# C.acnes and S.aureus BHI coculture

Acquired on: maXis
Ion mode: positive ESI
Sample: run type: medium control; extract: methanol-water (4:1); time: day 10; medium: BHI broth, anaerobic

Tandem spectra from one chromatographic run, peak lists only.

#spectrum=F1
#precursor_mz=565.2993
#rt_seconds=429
120.0797 | 61
186.1240 | 56
193.0971 | 779
198.1238 | 97
201.1213 | 67
213.0859 | 72
221.0925 | 360
226.1165 | 376
227.1219 | 56
229.1549 | 70
230.1136 | 1000
231.1165 | 91
244.1299 | 92
318.1447 | 60
339.2045 | 148
446.2042 | 170
468.2461 | 264
469.2475 | 76

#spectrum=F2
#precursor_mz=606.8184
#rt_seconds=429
136.0750 | 300
155.0798 | 56
183.1478 | 155
211.1374 | 51
213.0893 | 87
217.1321 | 129
226.1154 | 47
229.1517 | 82
230.1128 | 1000
231.1171 | 138
244.1292 | 84
245.1242 | 87
252.1340 | 117
337.2221 | 327
365.2143 | 208
366.2248 | 83
472.2489 | 49
594.3209 | 57

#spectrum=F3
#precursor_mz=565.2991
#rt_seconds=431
186.1227 | 97
193.0976 | 653
194.1001 | 85
199.1078 | 75
201.1207 | 67
213.0889 | 105
221.0919 | 266
222.0943 | 67
226.1190 | 406
229.1537 | 93
230.1130 | 1000
231.1167 | 121
244.1285 | 72
339.2050 | 86
446.2038 | 141
447.1963 | 69
468.2479 | 176
469.2481 | 73

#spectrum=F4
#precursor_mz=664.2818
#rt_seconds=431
136.0751 | 504
170.0583 | 46
203.1014 | 1000
204.1032 | 145
226.1199 | 45
229.1567 | 67
230.1141 | 45
244.1264 | 74

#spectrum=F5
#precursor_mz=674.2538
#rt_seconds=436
116.0714 | 75
130.0636 | 75
157.0939 | 119
183.1487 | 209
185.0915 | 224
199.1118 | 69
211.1403 | 144
215.1341 | 72
229.1502 | 187
230.1148 | 80
235.0919 | 223
244.1307 | 78
258.0474 | 74
314.1309 | 169
321.1681 | 188
325.1263 | 127
332.1463 | 1000
333.1432 | 130

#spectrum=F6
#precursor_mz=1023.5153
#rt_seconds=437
209.0919 | 24
229.1522 | 62
244.1261 | 45
245.1152 | 22
246.1286 | 27
284.1270 | 23
383.1884 | 23
383.2289 | 47
384.2290 | 28
405.2172 | 39
440.2558 | 19
496.2820 | 24
540.1882 | 21
584.3363 | 20
781.4528 | 26
910.4284 | 26
911.4280 | 24
1023.5126 | 1000

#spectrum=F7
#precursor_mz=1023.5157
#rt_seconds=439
187.1068 | 22
215.1440 | 33
229.1558 | 31
244.1268 | 63
245.1102 | 50
344.1787 | 32
371.1476 | 27
383.2284 | 56
385.2349 | 23
405.2150 | 33
440.2576 | 25
540.1822 | 48
583.3145 | 29
827.4388 | 34
828.4224 | 25
910.4398 | 33
911.4300 | 29
1023.5161 | 1000

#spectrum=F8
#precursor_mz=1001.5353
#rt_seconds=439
136.0732 | 100
155.0808 | 55
217.1346 | 79
229.1528 | 377
230.1626 | 50
245.1191 | 114
286.1746 | 182
344.1780 | 72
383.2290 | 1000
384.2327 | 299
385.2365 | 50
399.1989 | 64
400.2079 | 58
472.2432 | 124
515.2441 | 56
540.1799 | 71
627.3486 | 255
628.3514 | 85

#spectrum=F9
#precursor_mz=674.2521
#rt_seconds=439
136.0749 | 72
148.0603 | 91
157.0981 | 80
183.1513 | 110
185.0913 | 421
211.1443 | 59
215.1409 | 60
229.1563 | 194
235.0914 | 274
244.1279 | 76
245.0789 | 91
258.0497 | 119
321.1768 | 182
325.1317 | 168
332.1458 | 1000
333.1442 | 182
353.1232 | 67
440.1698 | 65

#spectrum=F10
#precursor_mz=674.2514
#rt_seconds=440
157.0981 | 84
183.1503 | 115
185.0910 | 365
186.0941 | 70
187.1091 | 72
211.1451 | 157
229.1544 | 198
235.0919 | 382
244.1301 | 66
245.1220 | 84
261.1142 | 60
314.1292 | 87
321.1700 | 66
325.1209 | 88
332.1439 | 1000
333.1471 | 113
360.1883 | 72
369.2067 | 68

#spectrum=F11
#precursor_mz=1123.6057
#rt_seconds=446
227.1027 | 113
244.1314 | 108
295.1631 | 519
296.1676 | 103
344.1805 | 780
392.2183 | 492
393.2219 | 116
455.2670 | 102
472.2375 | 232
511.2921 | 328
539.2835 | 1000
540.2888 | 354
583.3216 | 522
584.3192 | 153
652.3699 | 571
653.3732 | 356
780.4291 | 384
781.4308 | 155

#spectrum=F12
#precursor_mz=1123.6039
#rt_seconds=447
227.1036 | 175
295.1655 | 571
296.1669 | 162
344.1815 | 886
392.2173 | 784
393.2215 | 152
455.2650 | 168
472.2395 | 417
511.2900 | 371
512.2945 | 162
539.2860 | 965
540.2897 | 365
583.3252 | 588
584.3204 | 173
652.3707 | 1000
653.3704 | 367
780.4279 | 340
781.4337 | 194

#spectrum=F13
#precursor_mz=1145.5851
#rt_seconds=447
229.1551 | 35
244.1299 | 31
245.1124 | 39
328.1520 | 23
344.1764 | 54
383.2369 | 39
397.1755 | 24
411.2102 | 22
440.2566 | 44
511.2975 | 24
539.2896 | 25
540.2912 | 28
567.2879 | 28
594.3223 | 22
652.3663 | 31
653.3681 | 26
798.3260 | 33
1145.5796 | 1000

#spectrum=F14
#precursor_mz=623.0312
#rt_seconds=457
287.9488 | 46
289.9422 | 48
331.9548 | 109
351.9592 | 77
352.9466 | 43
393.9706 | 232
395.9680 | 42
413.9764 | 134
415.9726 | 132
455.9877 | 174
457.9855 | 52
475.9943 | 207
477.9883 | 374
540.0062 | 1000
541.0075 | 94
558.0168 | 326
559.0211 | 47
623.0310 | 935

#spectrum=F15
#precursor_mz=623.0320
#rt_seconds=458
269.9364 | 43
289.9431 | 59
331.9532 | 101
333.9486 | 45
351.9589 | 91
393.9716 | 179
395.9652 | 47
413.9769 | 143
415.9713 | 163
455.9862 | 179
457.9791 | 53
475.9937 | 243
477.9890 | 355
478.9869 | 61
540.0061 | 891
541.0078 | 108
558.0161 | 301
623.0315 | 1000

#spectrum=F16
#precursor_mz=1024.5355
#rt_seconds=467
245.1147 | 830
295.1669 | 827
314.1902 | 142
342.1818 | 203
355.1632 | 232
373.1749 | 422
392.2184 | 1000
393.2216 | 302
455.2645 | 338
511.2885 | 468
512.2919 | 161
539.2858 | 631
540.2927 | 342
583.3252 | 623
584.3215 | 158
652.3741 | 523
653.3729 | 269
780.4291 | 196

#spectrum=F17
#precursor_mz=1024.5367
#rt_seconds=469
245.1120 | 684
295.1660 | 730
296.1684 | 184
314.1879 | 297
355.1595 | 175
356.1465 | 121
373.1667 | 179
392.2169 | 915
393.2243 | 165
455.2681 | 153
511.2953 | 366
539.2883 | 1000
540.2928 | 358
583.3265 | 640
584.3297 | 247
652.3671 | 802
653.3712 | 339
780.4178 | 163

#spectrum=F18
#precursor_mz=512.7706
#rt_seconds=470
148.0581 | 166
207.1104 | 109
209.0892 | 164
215.1377 | 110
217.1316 | 200
227.1018 | 97
229.1524 | 123
243.1338 | 95
245.1149 | 1000
246.1123 | 139
258.1183 | 101
295.1657 | 512
296.1691 | 108
342.1823 | 224
375.2381 | 135
392.2223 | 137
455.2742 | 210
472.2885 | 166

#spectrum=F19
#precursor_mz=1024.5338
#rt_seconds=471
245.1121 | 559
295.1646 | 703
296.1680 | 119
314.1832 | 153
355.1577 | 155
356.1464 | 141
373.1713 | 181
392.2176 | 910
393.2199 | 181
455.2622 | 176
511.2930 | 325
539.2840 | 1000
540.2881 | 417
583.3248 | 519
584.3261 | 211
652.3707 | 707
653.3711 | 206
780.4286 | 197

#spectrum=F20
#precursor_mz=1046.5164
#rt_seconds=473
185.0761 | 14
213.1264 | 14
229.1528 | 19
230.1084 | 14
244.1326 | 31
245.1153 | 35
295.1617 | 14
344.1823 | 18
356.1499 | 12
539.2963 | 21
540.2910 | 23
558.2585 | 17
583.3115 | 17
653.3796 | 19
717.3155 | 14
917.4641 | 14
918.4700 | 15
1046.5178 | 1000

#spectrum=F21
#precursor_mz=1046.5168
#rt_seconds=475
183.1505 | 30
199.1052 | 15
229.1569 | 27
245.1155 | 26
295.1683 | 22
342.1730 | 18
383.2279 | 15
399.1524 | 15
440.2416 | 21
511.2912 | 16
540.2918 | 17
583.3186 | 14
584.3234 | 14
620.2482 | 16
652.3665 | 21
653.3699 | 14
917.4761 | 23
1046.5118 | 1000

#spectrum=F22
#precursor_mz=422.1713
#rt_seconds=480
120.0800 | 111
130.0633 | 97
132.1037 | 89
155.0792 | 73
182.1066 | 83
210.0918 | 150
223.1040 | 85
230.1040 | 86
261.1232 | 83
263.0818 | 1000
264.0872 | 153
281.0929 | 238
282.0971 | 76
291.0732 | 130
309.0867 | 424
312.1130 | 95
374.1626 | 164
389.1862 | 89

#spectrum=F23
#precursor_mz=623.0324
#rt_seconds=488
289.9427 | 66
290.9268 | 43
329.9607 | 47
331.9517 | 118
351.9589 | 74
393.9712 | 236
395.9655 | 60
413.9767 | 145
415.9740 | 156
455.9858 | 167
457.9836 | 60
475.9931 | 234
477.9891 | 350
478.9886 | 51
540.0057 | 1000
541.0081 | 127
558.0164 | 343
623.0327 | 900

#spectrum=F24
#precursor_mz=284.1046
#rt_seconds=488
97.0646 | 54
140.0496 | 44
167.0599 | 214
185.0700 | 1000
186.0743 | 118
186.1048 | 41
193.1295 | 59
204.0621 | 61
213.0657 | 132
214.0669 | 77
221.0756 | 40
238.0969 | 307
239.1012 | 57
282.1365 | 42

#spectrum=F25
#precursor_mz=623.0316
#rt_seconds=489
287.9482 | 49
289.9410 | 76
331.9536 | 137
351.9593 | 97
353.9556 | 60
373.9648 | 51
393.9714 | 240
413.9751 | 147
415.9722 | 131
455.9876 | 215
457.9831 | 57
475.9933 | 242
477.9887 | 372
540.0062 | 1000
541.0104 | 106
558.0168 | 337
559.0197 | 54
623.0311 | 864

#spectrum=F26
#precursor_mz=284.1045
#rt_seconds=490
105.0671 | 49
167.0621 | 327
168.0645 | 53
170.0469 | 41
185.0700 | 1000
186.0733 | 122
195.0539 | 53
213.0610 | 174
214.0662 | 59
238.0988 | 193
239.0988 | 42

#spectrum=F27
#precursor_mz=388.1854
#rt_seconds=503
107.0478 | 81
123.0432 | 77
130.0658 | 211
142.0502 | 112
146.0611 | 119
155.0204 | 89
156.0813 | 125
171.0161 | 203
183.0901 | 102
184.0751 | 1000
185.0775 | 181
188.0674 | 101
196.0744 | 86
213.1231 | 82
229.0972 | 489
240.0643 | 78
257.0604 | 136
372.1845 | 79

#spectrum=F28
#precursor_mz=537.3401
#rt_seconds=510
130.0509 | 76
178.0831 | 52
210.0872 | 50
215.0685 | 78
239.1188 | 60
247.1096 | 54
248.1119 | 53
279.1401 | 51
282.2730 | 126
283.1018 | 53
291.1089 | 63
299.3066 | 74
309.0994 | 50
333.1357 | 52
348.1564 | 57
379.1653 | 51
391.1924 | 61
537.3387 | 1000

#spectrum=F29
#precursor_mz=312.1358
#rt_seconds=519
103.0569 | 61
149.0608 | 68
154.0629 | 81
167.0592 | 200
181.0791 | 70
185.0698 | 1000
186.0728 | 164
200.1075 | 118
213.0673 | 467
214.0698 | 66
221.1027 | 56
231.1255 | 64
246.1117 | 56
248.1216 | 124
264.1188 | 113
265.1318 | 58
266.1306 | 690
267.1278 | 91

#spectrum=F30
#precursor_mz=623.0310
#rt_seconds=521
289.9423 | 63
329.9597 | 43
331.9540 | 86
351.9610 | 78
353.9557 | 50
373.9642 | 49
393.9709 | 190
413.9767 | 133
415.9731 | 116
455.9883 | 174
457.9843 | 65
475.9937 | 188
477.9900 | 440
478.9899 | 47
540.0067 | 1000
541.0091 | 100
558.0154 | 309
623.0318 | 829

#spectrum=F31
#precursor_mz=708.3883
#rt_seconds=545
140.0357 | 61
147.0737 | 209
187.1065 | 75
198.1303 | 68
215.1430 | 76
229.1567 | 104
243.1273 | 70
244.1293 | 1000
249.0852 | 62
269.1513 | 117
366.2056 | 264
382.1314 | 83
389.1363 | 62
419.1840 | 66
463.2187 | 68
617.2040 | 83
705.3534 | 125
706.3203 | 85

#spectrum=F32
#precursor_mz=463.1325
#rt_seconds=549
116.0714 | 63
120.0828 | 58
148.0603 | 63
167.0512 | 71
223.0657 | 570
224.0633 | 111
224.1286 | 61
225.0420 | 936
226.0452 | 198
227.0246 | 145
278.1835 | 63
281.0455 | 107
284.0343 | 66
285.0108 | 114
299.0619 | 1000
300.0627 | 323
301.0606 | 141
418.1930 | 95

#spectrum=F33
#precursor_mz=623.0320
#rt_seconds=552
289.9444 | 80
290.9290 | 53
291.9391 | 43
331.9548 | 105
351.9590 | 77
353.9516 | 47
393.9695 | 220
413.9767 | 159
415.9717 | 135
455.9893 | 161
457.9808 | 54
475.9954 | 253
477.9896 | 383
540.0063 | 1000
541.0073 | 131
558.0178 | 346
559.0192 | 45
623.0323 | 966

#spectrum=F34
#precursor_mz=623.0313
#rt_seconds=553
289.9431 | 74
291.9382 | 50
331.9551 | 140
351.9608 | 105
353.9545 | 50
373.9645 | 57
393.9716 | 249
413.9776 | 155
415.9727 | 145
455.9883 | 231
457.9823 | 84
475.9949 | 233
477.9904 | 407
478.9890 | 53
540.0059 | 1000
541.0068 | 104
558.0171 | 338
623.0323 | 904

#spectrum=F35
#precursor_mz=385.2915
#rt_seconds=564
103.0528 | 77
108.0809 | 57
109.1013 | 60
111.0434 | 57
158.0626 | 54
173.0604 | 50
175.0866 | 82
181.1036 | 53
205.0704 | 65
224.0899 | 87
264.0410 | 50
269.1053 | 62
285.1223 | 57
323.1641 | 47
341.1903 | 104
350.1551 | 47
383.3068 | 61
385.2923 | 1000

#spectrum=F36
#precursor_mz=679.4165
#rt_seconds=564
145.0574 | 49
147.0792 | 34
169.0756 | 32
183.0975 | 33
215.1421 | 48
219.1648 | 30
229.1585 | 45
255.0603 | 30
267.1216 | 40
304.1316 | 36
323.1839 | 37
341.1077 | 72
374.1595 | 40
410.1739 | 35
677.3084 | 31
677.4665 | 52
677.9005 | 40
679.4194 | 1000

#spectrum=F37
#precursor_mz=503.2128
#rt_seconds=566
130.0656 | 257
159.0889 | 64
183.0920 | 399
184.0744 | 512
184.1034 | 79
185.0791 | 72
188.0686 | 118
198.0729 | 77
211.0881 | 63
212.1136 | 80
227.1092 | 63
229.0970 | 1000
238.1524 | 65
255.1531 | 73
257.0895 | 93
311.1349 | 66
461.2744 | 98
485.3145 | 142

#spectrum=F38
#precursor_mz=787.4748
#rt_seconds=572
133.0853 | 137
175.0920 | 82
223.1460 | 77
261.1324 | 109
283.2628 | 109
287.1528 | 80
309.2766 | 1000
310.2844 | 286
311.2905 | 109
360.1879 | 87
361.1984 | 82
437.2352 | 78
469.1975 | 99
481.2589 | 134
525.2827 | 77
525.3746 | 113
783.3580 | 78
785.4375 | 68

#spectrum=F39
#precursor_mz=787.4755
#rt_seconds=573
117.0882 | 70
133.0833 | 117
177.1120 | 140
184.0720 | 160
244.1322 | 79
287.1461 | 75
305.1556 | 98
306.1520 | 69
309.2773 | 1000
310.2801 | 302
326.1721 | 64
329.1530 | 64
344.1801 | 69
393.2115 | 127
437.2346 | 67
481.2648 | 70
785.3578 | 72
787.4675 | 281

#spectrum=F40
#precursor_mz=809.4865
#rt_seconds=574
132.0994 | 79
133.0839 | 104
177.1126 | 134
215.1343 | 116
309.2778 | 1000
310.2816 | 259
311.2857 | 73
393.2143 | 95
409.2447 | 191
437.2506 | 107
440.2494 | 88
481.2666 | 176
488.2066 | 68
525.2896 | 104
536.3141 | 80
666.3507 | 80
807.3464 | 85
809.4883 | 133

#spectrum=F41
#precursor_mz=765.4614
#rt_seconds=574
95.0444 | 53
133.0854 | 138
155.0711 | 88
229.1511 | 71
230.1587 | 76
243.1239 | 80
244.1272 | 86
245.1130 | 55
305.1545 | 54
309.2765 | 1000
310.2801 | 249
353.2996 | 66
393.2160 | 96
437.1904 | 57
437.2413 | 66
478.2291 | 62
481.2601 | 96
765.4622 | 290

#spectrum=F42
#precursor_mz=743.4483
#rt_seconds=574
133.0872 | 68
137.0648 | 69
177.1145 | 108
211.1475 | 72
229.1559 | 71
243.1141 | 67
261.1321 | 118
305.1467 | 86
309.2766 | 1000
310.2823 | 162
469.2126 | 63
481.2617 | 72
525.2841 | 153
740.4972 | 145
741.2928 | 64
741.3984 | 67
741.4916 | 68
743.4495 | 284

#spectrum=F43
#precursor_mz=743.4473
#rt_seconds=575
177.1090 | 151
243.1203 | 50
244.1260 | 57
247.2398 | 69
265.2544 | 64
305.1635 | 51
309.2788 | 1000
310.2808 | 163
349.1763 | 63
360.1839 | 45
437.1833 | 58
481.2626 | 68
525.3025 | 46
740.4973 | 118
741.3934 | 60
741.5026 | 51
741.6058 | 47
743.4476 | 187

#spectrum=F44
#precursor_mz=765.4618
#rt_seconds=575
133.0831 | 73
134.0882 | 55
177.1110 | 96
244.1338 | 60
265.2511 | 58
287.1568 | 54
300.1175 | 45
305.1621 | 130
309.2808 | 1000
310.2802 | 326
393.2142 | 53
418.1433 | 46
420.1263 | 70
420.1795 | 47
481.2646 | 73
525.2872 | 48
762.3061 | 49
765.4594 | 194

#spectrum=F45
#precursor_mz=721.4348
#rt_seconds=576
133.0836 | 130
177.1067 | 68
215.1443 | 65
243.1232 | 94
244.1304 | 125
261.1321 | 109
265.2525 | 68
305.1636 | 72
309.2763 | 1000
310.2762 | 186
331.1743 | 75
385.1863 | 74
393.2027 | 131
409.1643 | 64
481.2525 | 87
481.3292 | 65
525.2770 | 72
721.4374 | 441

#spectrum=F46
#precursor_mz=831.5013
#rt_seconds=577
133.0829 | 87
137.0631 | 55
175.0936 | 78
229.1533 | 58
244.1283 | 57
261.1370 | 72
309.2776 | 1000
310.2781 | 170
375.2104 | 65
393.2105 | 83
407.2368 | 56
437.2439 | 65
525.3735 | 51
547.1667 | 56
744.4497 | 53
828.5270 | 55
829.0292 | 102
831.4906 | 160

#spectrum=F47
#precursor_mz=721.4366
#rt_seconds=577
133.0855 | 89
139.0757 | 59
151.1541 | 53
184.0709 | 59
244.1364 | 93
261.1326 | 118
265.2459 | 65
287.1521 | 71
293.1149 | 69
296.1157 | 55
309.2804 | 1000
310.2801 | 161
331.1741 | 65
391.1923 | 61
438.2496 | 57
481.2581 | 64
663.4463 | 82
721.4380 | 349

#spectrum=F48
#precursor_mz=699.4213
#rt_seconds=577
118.0848 | 70
133.0864 | 92
139.0757 | 71
177.1149 | 152
182.0476 | 77
265.2555 | 157
299.3026 | 95
309.2778 | 1000
310.2806 | 273
327.3397 | 156
349.1995 | 71
437.2300 | 205
481.3540 | 85
565.5622 | 130
696.2525 | 80
696.3199 | 117
697.2947 | 77
699.4218 | 290

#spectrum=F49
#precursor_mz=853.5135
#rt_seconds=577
133.0878 | 83
177.1135 | 108
194.0806 | 52
215.1425 | 54
221.1395 | 104
245.1100 | 58
261.1256 | 52
268.1669 | 50
293.1129 | 53
309.2786 | 1000
310.2782 | 245
349.1858 | 87
393.2063 | 54
437.2196 | 62
481.2681 | 76
850.3391 | 59
851.5675 | 66
853.5178 | 208

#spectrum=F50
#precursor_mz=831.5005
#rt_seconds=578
133.0844 | 122
166.0983 | 96
177.1111 | 235
217.1117 | 47
244.1300 | 98
261.1281 | 59
262.1357 | 44
265.2615 | 51
309.2784 | 1000
310.2814 | 234
349.1878 | 52
375.2021 | 45
393.2068 | 48
437.2357 | 47
481.2013 | 49
525.2908 | 99
829.0111 | 90
831.5042 | 223

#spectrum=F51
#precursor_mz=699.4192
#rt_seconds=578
132.1037 | 68
133.0846 | 83
229.1596 | 82
261.1246 | 60
282.2828 | 60
309.2787 | 1000
310.2862 | 132
349.1869 | 64
393.2086 | 82
415.2177 | 55
438.1134 | 55
525.2878 | 53
565.5703 | 53
613.4286 | 56
696.2982 | 68
697.2843 | 65
697.3846 | 55
699.4196 | 176

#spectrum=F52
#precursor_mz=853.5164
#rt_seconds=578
133.0856 | 139
166.0507 | 51
166.0866 | 51
182.0394 | 58
211.1436 | 54
244.1258 | 53
261.1386 | 102
293.1184 | 85
309.2780 | 1000
310.2798 | 177
419.2266 | 52
437.2162 | 73
455.1898 | 56
481.2614 | 52
643.3279 | 61
851.4981 | 49
851.5380 | 51
853.5099 | 174

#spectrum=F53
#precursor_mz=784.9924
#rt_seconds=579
132.0997 | 55
133.0855 | 46
177.1107 | 57
221.1405 | 48
243.1176 | 46
244.1312 | 50
265.2557 | 73
305.1545 | 67
309.2767 | 1000
310.2815 | 173
344.1871 | 57
419.2344 | 42
481.2563 | 56

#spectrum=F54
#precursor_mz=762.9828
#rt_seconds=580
101.0745 | 65
133.0864 | 111
177.1134 | 58
193.0522 | 42
199.0953 | 54
229.1533 | 42
244.1246 | 49
265.2566 | 80
287.1494 | 41
305.1597 | 65
309.2768 | 1000
310.2791 | 297
393.2028 | 57
437.2286 | 86
482.2525 | 45
569.3090 | 72
569.3970 | 44

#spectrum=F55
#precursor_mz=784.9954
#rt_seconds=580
124.0848 | 65
133.0869 | 92
184.0742 | 44
217.1107 | 41
261.1310 | 51
265.2513 | 76
287.1450 | 58
307.2647 | 53
309.2793 | 1000
310.2814 | 277
311.2817 | 55
349.1839 | 50
437.2413 | 79
481.2602 | 63
482.2651 | 48
783.4918 | 131

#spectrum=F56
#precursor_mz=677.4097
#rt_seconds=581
121.1025 | 91
219.1109 | 89
229.1507 | 83
233.1657 | 102
265.2509 | 99
305.1548 | 80
309.2780 | 1000
310.2759 | 130
426.1993 | 131
437.2378 | 69
454.1942 | 163
551.3353 | 168
552.3291 | 124
607.3903 | 307
608.4117 | 99
663.4496 | 205
675.4408 | 76
677.4010 | 154

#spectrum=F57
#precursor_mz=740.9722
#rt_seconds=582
111.0447 | 44
133.0848 | 71
175.0993 | 43
177.1096 | 48
243.1253 | 55
244.1292 | 44
265.2501 | 71
305.1584 | 54
307.2596 | 57
309.2771 | 1000
310.2812 | 183
393.2059 | 46
437.2363 | 63

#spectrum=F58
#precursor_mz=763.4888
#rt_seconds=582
101.0690 | 301
102.0905 | 40
121.0996 | 43
133.0833 | 100
177.1128 | 70
243.1269 | 51
244.1279 | 49
265.2527 | 78
305.1559 | 89
309.2786 | 1000
310.2801 | 202
349.1840 | 52
393.2054 | 42
437.2341 | 60
525.2910 | 40

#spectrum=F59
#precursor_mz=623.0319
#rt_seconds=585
289.9422 | 70
291.9395 | 45
331.9563 | 97
351.9623 | 81
353.9534 | 47
373.9648 | 46
393.9716 | 211
395.9672 | 49
413.9769 | 156
415.9742 | 136
455.9869 | 180
457.9824 | 64
475.9933 | 239
477.9894 | 412
540.0060 | 1000
541.0092 | 112
558.0173 | 344
623.0326 | 966

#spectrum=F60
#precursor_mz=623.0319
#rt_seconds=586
269.9372 | 47
289.9437 | 58
290.9273 | 48
331.9533 | 119
351.9602 | 100
393.9707 | 217
395.9694 | 45
413.9767 | 162
415.9729 | 160
455.9865 | 182
457.9809 | 55
475.9944 | 232
477.9899 | 404
478.9888 | 52
540.0056 | 1000
541.0090 | 120
558.0161 | 346
623.0318 | 970

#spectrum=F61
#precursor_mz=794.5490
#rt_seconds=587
132.1017 | 293
309.2747 | 50
439.2038 | 94
495.2627 | 621
496.2686 | 179
551.3283 | 980
552.3301 | 402
607.3904 | 1000
608.3948 | 447
609.4030 | 65
663.4548 | 649
664.4557 | 340
665.4587 | 110

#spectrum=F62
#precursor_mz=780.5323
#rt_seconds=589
116.0674 | 137
118.0850 | 158
124.0848 | 58
309.2808 | 137
403.3294 | 53
439.2004 | 107
495.2641 | 909
496.2678 | 284
497.2770 | 65
551.3279 | 1000
552.3326 | 397
553.3364 | 165
607.3913 | 977
608.3928 | 400
609.4007 | 112
663.4545 | 657
664.4583 | 254
665.4597 | 100

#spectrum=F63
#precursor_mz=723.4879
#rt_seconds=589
439.2030 | 101
495.2651 | 505
496.2681 | 144
551.3289 | 455
552.3309 | 192
553.3329 | 48
607.3890 | 417
608.3941 | 148
663.4532 | 182
664.4588 | 77
685.4336 | 1000
686.4364 | 229

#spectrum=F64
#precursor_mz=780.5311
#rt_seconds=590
115.0862 | 42
116.0690 | 70
118.0856 | 311
177.1144 | 46
307.2647 | 63
309.2778 | 112
439.2086 | 175
495.2635 | 729
496.2654 | 258
551.3287 | 1000
552.3309 | 426
553.3373 | 82
607.3917 | 979
608.3906 | 334
663.4547 | 595
664.4585 | 188
665.4478 | 49

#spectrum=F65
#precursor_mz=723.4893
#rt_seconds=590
439.2017 | 126
495.2664 | 552
496.2690 | 201
551.3290 | 562
552.3359 | 159
607.3920 | 407
608.3933 | 193
663.4532 | 195
664.4559 | 88
685.4361 | 1000
686.4400 | 245

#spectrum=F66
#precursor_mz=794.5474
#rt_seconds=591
132.1015 | 204
439.1997 | 123
495.2644 | 767
496.2704 | 161
497.2745 | 43
551.3282 | 903
552.3311 | 348
553.3339 | 54
607.3890 | 1000
608.3936 | 326
609.3936 | 56
663.4542 | 674
664.4558 | 305
665.4551 | 103

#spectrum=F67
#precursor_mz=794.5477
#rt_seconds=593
132.1004 | 162
439.2024 | 76
495.2652 | 613
496.2678 | 165
497.2710 | 40
551.3271 | 961
552.3331 | 288
553.3376 | 61
607.3895 | 1000
608.3932 | 396
609.3936 | 89
663.4529 | 614
664.4567 | 253
665.4588 | 55

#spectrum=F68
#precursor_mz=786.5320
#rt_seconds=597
105.0675 | 41
124.0872 | 1000
125.0829 | 333
127.0855 | 44
183.1493 | 46
229.1540 | 54
239.0577 | 42
495.2697 | 119
496.2682 | 44
551.3317 | 239
552.3336 | 90
607.3907 | 120
608.3917 | 60
663.4512 | 118

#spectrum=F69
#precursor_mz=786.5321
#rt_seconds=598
124.0364 | 58
124.0866 | 1000
125.0803 | 331
126.0540 | 57
126.0799 | 64
495.2625 | 165
551.3280 | 223
552.3287 | 48
607.3908 | 159
608.3866 | 75
609.3936 | 56
663.4570 | 123
664.4465 | 67

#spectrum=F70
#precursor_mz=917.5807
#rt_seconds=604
117.0926 | 6
155.0711 | 12
170.9774 | 5
250.0839 | 5
252.1269 | 6
256.1198 | 9
283.2665 | 7
308.2737 | 6
309.2814 | 95
310.2808 | 76
311.2860 | 30
353.3048 | 5
663.2003 | 5
913.6330 | 6
915.6030 | 7
917.5798 | 1000

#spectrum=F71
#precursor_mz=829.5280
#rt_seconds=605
165.1134 | 14
166.0972 | 23
167.0934 | 6
309.2780 | 49
310.2850 | 46
311.2906 | 8
607.3817 | 5
829.5266 | 1000

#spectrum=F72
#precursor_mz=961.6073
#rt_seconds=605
111.0783 | 10
155.0695 | 12
177.1161 | 12
195.1219 | 11
227.1064 | 12
283.2621 | 18
284.2683 | 21
295.1421 | 10
309.2786 | 195
310.2836 | 172
311.2839 | 35
326.1685 | 12
342.0382 | 12
352.2329 | 12
394.2203 | 10
940.6518 | 12
959.6689 | 11
961.6069 | 1000

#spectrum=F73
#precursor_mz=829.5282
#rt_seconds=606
165.1126 | 8
283.2679 | 6
309.2772 | 39
310.2801 | 36
311.2867 | 7
829.5273 | 1000

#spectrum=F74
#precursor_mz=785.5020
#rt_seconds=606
124.0857 | 39
309.2776 | 29
310.2802 | 29
311.2817 | 7
495.2547 | 7
551.3312 | 14
552.3272 | 10
607.3898 | 7
608.3854 | 10
664.4596 | 7
785.4991 | 1000
